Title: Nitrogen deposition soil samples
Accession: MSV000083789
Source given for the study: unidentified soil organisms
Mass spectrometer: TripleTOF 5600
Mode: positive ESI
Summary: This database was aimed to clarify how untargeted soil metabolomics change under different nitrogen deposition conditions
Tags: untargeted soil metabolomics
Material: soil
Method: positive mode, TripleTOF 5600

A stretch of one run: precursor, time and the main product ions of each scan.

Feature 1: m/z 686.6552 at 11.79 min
105.071 : 12
358.310 : 33
375.336 : 13
384.327 : 13
385.330 : 17
386.341 : 76
387.345 : 31
401.351 : 8
402.355 : 10
403.367 : 30
404.370 : 11
641.594 : 57
663.570 : 4
668.615 : 100
669.622 : 35

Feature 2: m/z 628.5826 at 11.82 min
268.298 : 5
280.302 : 13
298.315 : 10
355.352 : 12
355.373 : 4
366.378 : 13
383.389 : 4
383.400 : 15
592.572 : 17
610.559 : 6
610.578 : 35
610.606 : 34
628.577 : 100

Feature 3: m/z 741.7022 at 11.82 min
100.113 : 7
358.314 : 6
365.360 : 5
381.378 : 19
382.385 : 13
384.311 : 5
386.348 : 6
401.353 : 5
642.594 : 9
645.623 : 9
646.630 : 100
664.643 : 44
681.655 : 12
682.650 : 79
682.687 : 17
683.640 : 16

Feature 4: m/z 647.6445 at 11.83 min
100.113 : 6
364.351 : 5
366.380 : 2
381.388 : 37
383.390 : 19
383.407 : 15
383.423 : 3
602.566 : 3
647.637 : 100

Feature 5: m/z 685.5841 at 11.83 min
105.071 : 4
384.328 : 26
386.344 : 47
387.343 : 5
401.354 : 18
402.363 : 4
403.368 : 16
667.609 : 100
668.615 : 30

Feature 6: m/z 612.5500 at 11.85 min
73.050 : 6
75.049 : 10
133.064 : 39
147.079 : 59
163.075 : 62
175.112 : 10
193.093 : 31
223.133 : 33
267.998 : 31
281.051 : 25
282.058 : 25
327.282 : 27
355.074 : 32
357.068 : 49
358.063 : 14
402.985 : 11
409.390 : 8
490.045 : 33
577.493 : 9
577.514 : 22
594.537 : 9
594.578 : 100

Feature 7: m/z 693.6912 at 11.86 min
100.118 : 5
109.101 : 14
233.154 : 4
409.403 : 11
411.437 : 92
578.543 : 100
622.617 : 13
648.637 : 48
648.657 : 48
648.680 : 20
658.477 : 21
658.500 : 86
675.641 : 21
675.666 : 63
675.691 : 35
693.686 : 42

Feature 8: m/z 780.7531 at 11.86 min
100.112 : 4
114.126 : 6
381.384 : 27
645.595 : 29
645.629 : 45
663.635 : 21
663.659 : 8
681.652 : 100
721.562 : 14
721.601 : 6
723.557 : 6
723.607 : 30

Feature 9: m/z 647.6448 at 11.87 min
100.112 : 7
117.138 : 1
360.336 : 2
364.358 : 5
364.395 : 1
366.345 : 1
366.386 : 1
381.385 : 14
383.397 : 20
550.562 : 2
568.550 : 1
588.527 : 2
588.566 : 2
629.627 : 6
647.641 : 100

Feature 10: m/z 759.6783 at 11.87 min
74.098 : 18
223.083 : 6
281.050 : 29
282.050 : 7
342.020 : 8
343.019 : 6
355.069 : 15
384.321 : 18
401.359 : 24
415.378 : 11
416.045 : 10
417.029 : 9
431.068 : 6
505.109 : 8
618.550 : 7
665.596 : 100
668.602 : 27
696.630 : 27
696.661 : 13
701.608 : 32
701.633 : 20
714.640 : 16

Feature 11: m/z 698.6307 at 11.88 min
221.083 : 11
281.048 : 4
299.256 : 4
381.377 : 7
416.367 : 8
509.499 : 48
509.520 : 6
551.504 : 9
551.523 : 9
618.542 : 64
619.524 : 14
662.610 : 15
662.650 : 6
667.611 : 20
680.611 : 82
681.599 : 7
698.621 : 100

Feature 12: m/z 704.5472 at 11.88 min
89.061 : 1
164.093 : 14
356.327 : 1
368.303 : 1
384.335 : 1
385.330 : 4
386.326 : 2
386.343 : 1
387.344 : 4
388.345 : 1
401.357 : 1
402.345 : 1
402.363 : 1
403.359 : 2
404.369 : 2
641.597 : 1
666.603 : 1
668.603 : 14
669.620 : 16
686.607 : 2
687.633 : 5
704.545 : 100

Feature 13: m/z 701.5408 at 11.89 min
355.300 : 7
384.324 : 52
401.351 : 42
665.592 : 100
666.600 : 6
683.604 : 21

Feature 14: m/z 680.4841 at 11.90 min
100.112 : 5
355.364 : 12
366.381 : 6
381.382 : 15
383.396 : 14
439.207 : 10
463.374 : 8
465.395 : 9
495.265 : 47
551.326 : 25
551.506 : 9
595.273 : 7
607.388 : 38
621.624 : 87
627.628 : 4
644.607 : 15
645.627 : 42
662.613 : 25
662.657 : 6
663.453 : 100
663.633 : 14
680.485 : 11

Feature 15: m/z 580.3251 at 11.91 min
266.287 : 4
284.296 : 16
306.321 : 5
544.542 : 5
544.561 : 4
562.554 : 100
580.318 : 6

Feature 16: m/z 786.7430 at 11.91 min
102.126 : 41
384.323 : 35
401.350 : 43
470.427 : 68
487.466 : 56
647.626 : 13
665.651 : 42
669.640 : 20
687.629 : 20
751.694 : 100
751.721 : 65
751.769 : 28
769.700 : 21
769.729 : 81
786.747 : 28

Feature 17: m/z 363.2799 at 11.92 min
94.067 : 3
134.095 : 4
144.082 : 4
146.094 : 14
170.095 : 4
171.096 : 8
176.148 : 3
186.125 : 52
188.144 : 3
363.276 : 100

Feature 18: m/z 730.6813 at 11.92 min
384.327 : 22
386.341 : 29
401.350 : 18
403.363 : 17
667.610 : 100
685.622 : 33
694.610 : 5
695.641 : 9

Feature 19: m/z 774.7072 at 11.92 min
74.098 : 20
355.294 : 6
384.318 : 5
384.332 : 8
386.343 : 14
386.361 : 10
401.358 : 11
429.379 : 6
594.553 : 7
665.591 : 77
667.584 : 4
667.606 : 5
683.601 : 29
693.614 : 9
693.636 : 7
697.657 : 6
701.595 : 5
701.617 : 28
701.641 : 10
729.664 : 4
774.698 : 100

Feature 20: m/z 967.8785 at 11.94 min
384.325 : 13
401.355 : 32
632.543 : 6
665.597 : 56
665.629 : 3
667.617 : 71
667.648 : 3
683.595 : 12
949.857 : 14
949.912 : 10
967.868 : 100

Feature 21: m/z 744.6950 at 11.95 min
364.363 : 7
381.363 : 5
381.387 : 15
384.324 : 17
386.343 : 23
401.353 : 15
403.375 : 7
645.614 : 11
667.613 : 100
685.614 : 38
744.706 : 10

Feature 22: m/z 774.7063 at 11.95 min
74.099 : 30
384.309 : 5
384.333 : 16
386.332 : 6
386.349 : 7
401.342 : 19
401.368 : 6
403.361 : 4
594.583 : 6
612.570 : 4
665.598 : 63
667.597 : 9
683.602 : 4
683.639 : 6
685.647 : 3
693.588 : 6
693.644 : 19
697.669 : 4
701.578 : 6
701.616 : 50
711.641 : 11
774.710 : 100

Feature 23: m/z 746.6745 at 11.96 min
384.325 : 33
401.352 : 29
665.595 : 100
683.608 : 23
701.615 : 50
723.599 : 41
746.666 : 5

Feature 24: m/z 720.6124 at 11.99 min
368.299 : 5
384.326 : 10
385.327 : 23
386.337 : 19
401.350 : 8
402.353 : 16
403.358 : 14
641.578 : 4
665.600 : 5
666.593 : 4
667.603 : 100
685.585 : 4
685.609 : 13
703.462 : 4
703.617 : 43
720.607 : 31

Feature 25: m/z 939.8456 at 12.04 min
358.312 : 18
375.338 : 14
384.326 : 15
401.352 : 15
639.579 : 100
921.835 : 15
939.847 : 93

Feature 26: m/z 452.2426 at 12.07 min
45.035 : 8
80.050 : 100
133.059 : 23
133.081 : 9
367.145 : 46

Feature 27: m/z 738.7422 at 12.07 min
367.147 : 5
381.378 : 5
381.394 : 16
647.642 : 100
647.668 : 45
665.633 : 14
665.653 : 63
666.665 : 7
675.673 : 28
693.722 : 29

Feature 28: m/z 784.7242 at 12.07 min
100.114 : 5
386.332 : 19
401.345 : 26
403.353 : 7
403.379 : 5
667.613 : 100
685.635 : 16
724.586 : 21
784.717 : 5

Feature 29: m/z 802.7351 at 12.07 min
74.098 : 5
102.129 : 100
313.275 : 8
367.323 : 24
385.336 : 27
402.355 : 14
605.538 : 46
665.608 : 23
666.612 : 39
667.615 : 50
681.650 : 18
685.601 : 12
685.628 : 6
701.619 : 32
703.616 : 38

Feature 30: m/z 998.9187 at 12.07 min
358.315 : 14
375.343 : 10
384.328 : 16
401.347 : 13
401.367 : 4
639.583 : 100
665.602 : 6
921.828 : 25
939.814 : 31
939.843 : 79
939.900 : 25
981.815 : 13
998.907 : 59
